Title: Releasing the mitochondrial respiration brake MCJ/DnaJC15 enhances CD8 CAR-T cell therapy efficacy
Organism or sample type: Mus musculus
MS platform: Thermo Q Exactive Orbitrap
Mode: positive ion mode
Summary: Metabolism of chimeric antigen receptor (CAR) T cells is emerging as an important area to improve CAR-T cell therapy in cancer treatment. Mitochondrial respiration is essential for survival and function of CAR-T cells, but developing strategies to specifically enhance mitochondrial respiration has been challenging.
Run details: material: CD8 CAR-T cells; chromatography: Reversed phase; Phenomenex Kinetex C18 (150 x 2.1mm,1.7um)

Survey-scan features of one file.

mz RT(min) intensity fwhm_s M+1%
229.477 0.59 3.6e6 4 -
349.930 0.59 2.4e6 4 -
414.431 0.59 2.1e6 3 -
255.924 0.59 1.9e6 4 -
314.948 0.59 1.7e6 4 -
293.977 0.59 1.6e6 4 -
446.910 0.59 1.5e6 4 -
215.479 0.59 1.4e6 4 -
434.931 0.60 8.3e6 4 8
284.972 0.60 8.2e6 4 -
196.998 0.60 6.5e6 4 -
226.987 0.60 4.4e6 4 -
223.964 0.60 3.9e6 4 -
322.443 0.60 3.1e6 4 -
294.448 0.60 2.7e6 4 -
250.461 0.60 2.5e6 4 -
78.997 0.60 2.2e6 4 -
568.910 0.60 2.2e6 4 -
504.894 0.60 1.9e6 3 -
279.980 0.60 1.7e6 4 -
352.904 0.60 1.5e6 3 -
435.415 0.60 1.3e6 4 -
527.897 0.60 1.3e6 2 -
481.892 0.60 1.3e6 3 -
324.933 0.60 1.3e6 3 -
414.902 0.60 1.2e6 4 -
432.912 0.60 1.2e6 2 -
102.013 0.60 5.1e7 3 2
270.974 0.60 8.4e6 4 -
310.935 0.60 5.3e6 4 -
282.469 0.60 5.1e6 4 -
340.454 0.60 4.9e6 4 -
352.433 0.60 4.0e6 4 23
275.967 0.60 3.7e6 4 -
338.435 0.60 3.6e6 4 -
354.922 0.60 2.5e6 4 -
278.456 0.60 2.5e6 4 -
375.435 0.60 2.3e6 3 -
428.899 0.60 2.1e6 3 -
88.981 0.60 2.0e6 4 -
